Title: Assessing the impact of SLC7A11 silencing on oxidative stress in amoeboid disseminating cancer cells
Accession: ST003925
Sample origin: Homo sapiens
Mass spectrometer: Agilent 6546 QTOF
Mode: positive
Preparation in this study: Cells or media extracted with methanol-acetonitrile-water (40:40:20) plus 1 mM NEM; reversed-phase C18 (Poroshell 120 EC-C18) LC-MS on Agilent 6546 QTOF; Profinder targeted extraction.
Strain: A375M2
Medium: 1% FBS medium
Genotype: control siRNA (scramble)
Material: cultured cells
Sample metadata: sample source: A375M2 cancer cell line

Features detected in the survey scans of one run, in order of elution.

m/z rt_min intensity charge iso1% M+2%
1122.194 12.01 9.0e3 - - -
1295.755 12.01 8.7e3 - - -
1202.279 12.01 8.1e3 1 105 -
1124.720 12.01 7.9e3 - - -
1294.602 12.01 7.8e3 - - -
1052.996 12.01 7.6e3 - - -
988.648 12.01 7.5e3 - - -
1204.844 12.01 7.3e3 - - -
1200.785 12.01 7.2e3 - - -
1053.241 12.01 7.0e3 - - -
1124.256 12.01 6.9e3 3 152 -
1292.549 12.01 6.5e3 - - -
1204.563 12.01 6.4e3 3 158 -
1215.842 12.01 6.3e3 - - -
1295.682 12.01 6.0e3 - - -
1294.311 12.01 5.8e3 - - -
1296.068 12.01 5.7e3 - - -
1054.497 12.01 5.5e3 - - -
1121.725 12.03 1.8e4 - - -
134.070 12.03 1.7e4 - - -
1201.775 12.03 1.6e4 - - -
1120.326 12.03 1.6e4 - - -
1120.195 12.03 1.5e4 - - -
1123.063 12.03 1.5e4 - - -
1200.347 12.03 1.5e4 - - -
1200.137 12.03 1.5e4 - - -
1120.260 12.03 1.4e4 - - -
1121.791 12.03 1.4e4 1 46 -
1050.307 12.03 1.3e4 - - -
1200.202 12.03 1.3e4 - - -
1201.709 12.03 1.3e4 - - -
1201.919 12.03 1.3e4 - - -
1121.659 12.03 1.3e4 - - -
1051.808 12.03 1.2e4 1 64 -
1050.371 12.03 1.2e4 - - -
1124.524 12.03 1.2e4 - - -
1201.847 12.03 1.2e4 - - -
1051.741 12.03 1.2e4 - - -
1120.342 12.03 1.2e4 - - -
1292.610 12.03 1.2e4 - - -
1123.393 12.03 1.2e4 1 81 -
1051.682 12.03 1.1e4 - - -
1051.935 12.03 1.0e4 1 86 -
1200.638 12.03 1.0e4 1 84 -
1050.184 12.03 9.9e3 - - -
1120.537 12.03 9.5e3 - - -
1200.068 12.03 9.4e3 2 129 -
1294.296 12.03 9.2e3 - - -
1051.492 12.03 9.1e3 - - -
1294.140 12.03 8.8e3 - - -
1292.450 12.03 8.7e3 - - -
1050.615 12.03 8.3e3 1 105 -
1124.655 12.03 8.1e3 - - -
1199.991 12.03 7.8e3 2 94 -
1053.126 12.03 7.7e3 - - -
1200.053 12.03 7.4e3 2 165 -
1201.563 12.03 7.3e3 2 140 -
1123.458 12.03 7.3e3 - - -
1294.059 12.03 7.1e3 - - -
1292.299 12.03 7.1e3 - - -
1214.427 12.03 6.9e3 - - -
1123.520 12.03 6.9e3 - - -
1205.060 12.03 6.7e3 - - -
1121.941 12.03 6.7e3 - - -
1295.906 12.03 6.4e3 - - -
1204.703 12.03 6.3e3 - - -
1125.989 12.03 6.2e3 - - -
1202.992 12.03 6.0e3 - - -
988.821 12.03 5.7e3 1 95 -
1054.556 12.03 5.5e3 - - -
186.057 12.04 1.4e4 - - -
1121.858 12.04 1.4e4 - - -
1122.993 12.04 1.1e4 3 103 -
1123.192 12.04 1.1e4 - - -
1053.058 12.04 1.1e4 - - -
1050.121 12.04 1.0e4 2 86 -
1201.700 12.04 9.9e3 2 75 -
1121.589 12.04 9.3e3 3 154 -
1053.181 12.04 9.3e3 - - -
1122.928 12.04 8.8e3 3 120 -
1294.230 12.04 8.6e3 - - -
1133.591 12.04 8.6e3 - - -
1120.658 12.04 8.3e3 - - -
1121.675 12.04 8.2e3 - - -
1203.635 12.04 8.1e3 - - -
1200.220 12.04 8.0e3 3 152 -
1050.249 12.04 7.9e3 - - -
1126.055 12.04 7.6e3 - - -
1292.761 12.04 6.9e3 - - -
1294.384 12.04 6.9e3 - - -
1295.992 12.04 6.8e3 - - -
1133.527 12.04 6.5e3 - - -
989.937 12.04 6.2e3 - - -
1053.304 12.04 6.2e3 1 94 -
1120.725 12.04 6.2e3 - - -
1292.835 12.04 6.2e3 - - -
1292.624 12.04 6.2e3 - - -
1054.616 12.04 6.0e3 - - -
1052.055 12.04 5.9e3 - - -
1136.381 12.04 5.2e3 - - -
988.879 12.04 5.1e3 - - -
1203.342 12.06 1.1e4 - - -
1121.739 12.06 1.0e4 - - -
1203.561 12.06 9.1e3 - - -
1294.451 12.06 8.3e3 - - -
1202.137 12.06 8.3e3 1 72 -
1201.616 12.06 8.2e3 - - -
1294.219 12.06 7.7e3 - - -
201.101 12.06 7.6e3 - - -
1122.134 12.06 7.1e3 - - -
1120.277 12.06 7.1e3 3 146 -
1122.074 12.06 6.5e3 - - -
1051.887 12.06 5.9e3 - - -
1134.920 12.06 5.8e3 - - -
991.052 12.06 5.7e3 - - -
990.050 12.06 5.6e3 - - -
358.377 12.08 1.1e4 - - -
345.186 12.08 1.0e4 - - -
1052.869 12.08 7.5e3 - - -
1311.061 12.08 5.4e3 - - -
239.966 12.08 5.1e3 - - -
335.210 12.09 1.6e4 - - -
294.183 12.09 1.0e4 - - -
1399.987 12.09 6.1e3 - - -
1099.592 12.11 7.0e3 - - -
353.075 12.13 1.1e4 - - -
879.873 12.13 9.4e3 - - -
880.278 12.13 7.7e3 - - -
1099.839 12.13 7.4e3 - - -
879.886 12.13 6.4e3 - - -
879.677 12.14 8.7e3 - - -
880.081 12.14 6.5e3 - - -
279.119 12.16 1.2e4 - - -
443.187 12.18 6.4e3 - - -
372.151 12.21 2.0e4 - - -
335.095 12.21 1.4e4 - - -
130.064 12.21 9.9e3 - - -
104.049 12.21 7.2e3 - - -
389.212 12.23 8.7e3 - - -
120.079 12.23 8.3e3 - - -
196.915 12.23 7.2e3 - - -
464.982 12.24 8.2e3 - - -
318.298 12.28 5.4e3 - - -
922.002 12.31 9.1e3 - - -
433.237 12.35 7.7e3 - - -
916.610 12.40 7.7e3 - - -
343.170 12.40 5.8e3 - - -
992.578 12.41 8.1e3 3 112 -
992.841 12.41 7.1e3 - - -
916.304 12.41 5.8e3 - - -
992.489 12.41 5.7e3 3 161 -
994.487 12.41 5.4e3 - - -
342.345 12.43 1.3e4 - - -
318.225 12.43 1.1e4 - - -
992.653 12.43 9.2e3 - - -
477.263 12.43 8.2e3 - - -
1082.991 12.43 7.6e3 - - -
1083.083 12.43 7.3e3 - - -
916.456 12.43 7.0e3 - - -
1082.891 12.43 7.0e3 - - -
992.666 12.43 6.1e3 3 118 -
992.748 12.45 7.9e3 - - -
1083.172 12.45 7.0e3 - - -
1083.002 12.45 6.0e3 - - -
1082.812 12.45 5.7e3 - - -
416.139 12.46 7.7e3 - - -
992.916 12.46 6.2e3 - - -
994.657 12.46 5.7e3 - - -
916.536 12.46 5.6e3 - - -
916.225 12.46 5.3e3 - - -
377.216 12.48 2.0e4 - - -
415.170 12.48 1.0e4 - - -
460.287 12.51 1.8e4 - - -
916.380 12.51 6.1e3 - - -
482.268 12.53 2.6e4 - - -
309.165 12.53 5.1e3 - - -
296.158 12.55 9.4e3 - - -
1304.650 12.56 6.1e3 - - -
293.134 12.56 5.7e3 - - -
1162.474 12.56 5.3e3 - - -
1024.734 12.58 1.5e4 - - -
1136.487 12.58 1.5e4 - - -
1460.049 12.58 1.4e4 - - -
931.668 12.58 9.2e3 - - -
398.165 12.58 9.1e3 - - -
1135.484 12.58 8.1e3 - - -
931.857 12.58 7.7e3 - - -
1023.042 12.58 7.5e3 - - -
1157.805 12.58 7.5e3 - - -
1042.329 12.58 6.8e3 - - -
1321.781 12.58 6.7e3 - - -
1280.922 12.58 6.4e3 - - -
1158.478 12.58 5.9e3 - - -
1155.255 12.58 5.9e3 - - -
1042.531 12.58 5.9e3 - - -
1460.629 12.58 5.8e3 - - -
1463.476 12.58 5.6e3 - - -
1026.229 12.58 5.5e3 2 124 -
1307.404 12.58 4.9e3 - - -
1022.537 12.60 2.6e4 - - -
